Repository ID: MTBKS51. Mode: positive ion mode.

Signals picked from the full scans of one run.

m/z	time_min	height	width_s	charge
146.170	0.69	2.7e2	5	1
128.024	0.71	2.2e2	5	-
110.005	0.72	7.7e2	3	-
223.994	0.72	5.0e2	4	-
200.977	0.72	3.7e2	4	-
198.946	0.72	3.5e2	4	1
111.014	0.72	2.9e2	4	-
112.011	0.72	2.8e2	4	-
182.969	0.72	2.7e2	4	-
125.991	0.72	2.0e2	4	-
114.107	0.74	2.3e2	3	-
131.133	0.74	2.8e2	5	-
320.871	0.76	8.5e2	2	-
632.653	0.79	9.3e2	3	-
716.613	0.79	8.9e2	3	-
800.573	0.79	6.4e2	2	-
718.612	0.79	6.3e2	2	-
548.693	0.79	6.0e2	3	-
464.732	0.79	5.8e2	2	-
634.652	0.79	5.6e2	3	-
802.571	0.79	5.1e2	2	-
884.531	0.79	4.6e2	3	-
886.530	0.79	4.1e2	2	-
550.691	0.79	3.4e2	4	-
970.485	0.79	3.2e2	2	-
466.729	0.79	3.2e2	2	-
720.612	0.79	2.9e2	2	-
976.452	0.79	2.4e2	2	-
804.565	0.79	2.3e2	3	-
636.651	0.79	2.1e2	2	-
290.851	0.79	3.0e3	3	-
206.886	0.79	1.8e3	4	-
542.732	0.79	1.2e3	3	1
122.927	0.79	1.1e3	4	-
292.853	0.79	1.1e3	4	-
458.772	0.79	9.4e2	3	-
208.891	0.79	6.4e2	4	-
460.773	0.79	4.3e2	3	-
124.928	0.79	2.6e2	4	-
754.581	0.79	2.5e2	3	-
181.967	0.81	7.3e2	2	-
251.036	0.81	7.1e2	2	-
112.900	0.81	4.8e2	2	-
114.898	0.81	2.9e2	2	-
222.993	0.82	1.5e3	2	-
175.122	0.82	4.6e2	3	-
213.080	0.82	3.3e2	2	-
224.994	0.82	2.6e2	2	-
323.945	0.83	3.4e2	2	-
139.920	0.83	2.8e2	2	-
147.079	0.84	4.1e2	3	-
130.051	0.85	5.6e2	4	-
148.065	0.86	3.1e2	3	1
263.022	0.91	4.4e2	7	-
381.078	0.92	1.8e3	3	-
280.089	0.93	1.3e3	2	-
298.099	0.93	8.5e2	2	-
136.046	0.93	7.0e2	3	-
344.088	0.93	6.5e2	3	-
182.035	0.93	5.6e2	2	-
721.128	0.93	2.8e2	2	-
695.085	0.93	2.6e2	2	-
462.001	0.93	2.5e2	3	-
244.096	0.94	6.6e2	3	-
543.135	0.94	3.7e2	3	-
383.078	0.94	2.9e2	3	-
336.056	0.94	2.4e2	3	-
664.120	0.94	2.3e2	3	1
318.047	0.95	5.5e2	4	1
453.967	0.96	3.8e2	5	-
104.110	0.96	2.3e2	9	1
309.100	1.45	5.3e2	8	-
179.053	1.45	2.9e2	8	1
308.085	1.46	1.9e3	10	-
310.094	1.46	3.0e2	7	-
141.964	1.58	2.1e2	107	-
332.137	1.83	6.1e2	3	1
307.083	1.88	4.1e2	3	2
182.085	1.89	2.2e2	4	-
132.105	1.97	3.4e2	3	1
121.068	2.00	2.2e2	4	1
147.052	2.04	2.2e2	3	-
132.104	2.05	4.0e2	3	1
124.043	2.18	2.0e2	3	-
538.129	2.29	7.0e2	3	1
226.073	2.39	7.3e2	4	-
209.049	2.39	2.3e2	4	-
210.080	2.41	2.9e2	2	-
240.053	2.55	6.7e2	3	-
166.087	2.56	6.2e2	3	-
120.083	2.56	4.9e2	3	-
238.098	2.82	5.2e2	3	-
400.149	2.82	5.1e2	3	1
188.115	2.82	3.1e2	3	1
534.024	2.82	2.4e2	3	1
192.145	2.90	4.3e2	2	-
188.074	3.22	4.6e2	3	-
205.103	3.22	2.2e2	3	-
158.966	3.28	2.6e2	89	-
548.039	3.32	4.7e2	5	-
467.076	3.32	3.9e2	6	-
907.272	3.32	5.5e3	3	1
252.102	3.32	2.7e3	3	-
987.227	3.32	1.5e3	3	1
415.171	3.32	1.4e3	3	-
254.114	3.32	6.6e2	3	1
1041.142	3.32	4.8e2	4	1
184.121	3.32	4.4e2	4	-
1040.137	3.32	4.2e2	4	-
862.221	3.33	1.7e3	3	1
416.167	3.33	8.9e2	3	-
253.118	3.33	8.6e2	3	-
381.144	3.33	8.0e2	3	1
494.122	3.33	5.6e2	3	1
184.119	3.33	4.7e2	4	-
203.137	3.33	3.1e2	4	-
252.500	3.33	2.4e2	3	-
185.127	3.33	2.4e2	3	-
207.063	3.34	6.7e2	3	1
369.115	3.34	3.9e2	3	1
130.069	3.34	2.2e2	4	1
741.224	3.73	1.2e3	3	1
595.168	3.73	3.1e2	3	1
433.117	3.73	2.4e2	2	-
398.189	3.81	3.8e2	3	-
795.233	3.81	2.5e2	3	-
664.112	3.82	5.0e2	3	-
440.046	3.82	4.5e2	3	-
665.114	3.82	4.1e2	3	1
386.126	3.82	4.1e2	4	-
441.052	3.82	3.5e2	3	1
635.156	3.82	3.4e2	3	1
827.167	3.82	3.4e2	3	1
224.075	3.82	2.6e2	3	-
404.159	3.82	2.5e2	3	1
607.645	3.82	2.2e2	3	2
226.086	3.82	2.2e2	3	1
826.160	3.82	2.2e2	3	-
387.133	3.82	2.1e2	4	-
487.056	3.82	2.1e2	4	1
208.076	3.83	3.2e2	3	-
399.125	3.86	5.9e2	3	1
237.076	3.86	5.1e2	3	1
160.081	3.86	3.3e2	3	1
193.130	3.91	3.0e2	3	1
207.070	3.97	4.4e2	3	-
404.160	3.97	2.9e2	3	-
611.166	3.97	2.3e2	4	-
207.143	4.01	3.1e2	3	1
595.167	4.25	2.2e3	3	1
433.117	4.25	3.1e2	3	-
236.187	4.34	6.1e2	4	-
235.560	4.34	2.1e2	2	-
399.127	4.43	5.6e2	3	1
237.075	4.44	5.4e2	3	-
160.081	4.44	4.4e2	4	1
207.144	4.55	2.1e2	4	-
579.172	4.59	2.4e3	3	1
433.115	4.59	1.2e3	3	-
434.124	4.59	3.2e2	3	1
1075.161	4.87	1.4e3	3	1
735.086	4.87	9.3e2	4	1
1415.242	4.87	8.1e2	3	1
341.091	4.87	5.2e2	4	1
698.193	4.87	4.7e2	3	-
1045.197	4.87	4.7e2	3	1
1074.157	4.87	4.6e2	4	-
648.128	4.87	4.6e2	6	1
323.081	4.87	4.1e2	3	-
358.119	4.87	3.4e2	3	1
225.083	4.87	3.0e2	4	1
734.082	4.87	3.0e2	4	-
175.045	4.87	2.6e2	4	1
703.148	4.87	2.6e2	3	-
681.167	4.87	2.1e2	4	1
647.126	4.88	1.6e3	4	1
340.081	4.88	9.8e2	4	-
208.079	4.88	6.3e2	4	1
207.487	4.88	2.9e2	3	-
705.126	4.88	2.8e2	4	1
679.154	4.88	2.2e2	4	1
392.047	4.89	2.1e2	4	-
813.150	4.90	2.5e2	4	1
436.184	4.90	5.9e2	3	1
239.098	4.90	3.6e2	4	1
441.142	4.91	2.8e2	4	-
735.086	4.96	5.5e2	3	1
734.082	4.96	3.4e2	3	-
395.012	4.96	3.1e2	4	-
705.127	4.96	2.3e2	3	-
207.063	4.96	1.2e3	2	-
435.031	4.96	4.5e2	4	-
358.118	4.96	4.5e2	3	1
436.032	4.96	2.6e2	4	1
222.104	5.19	3.1e2	4	1
384.156	5.19	2.1e2	3	1
575.177	5.42	1.4e3	4	1
592.184	5.42	2.2e2	4	1
202.133	5.71	2.2e2	4	1
369.122	5.73	5.8e2	5	1
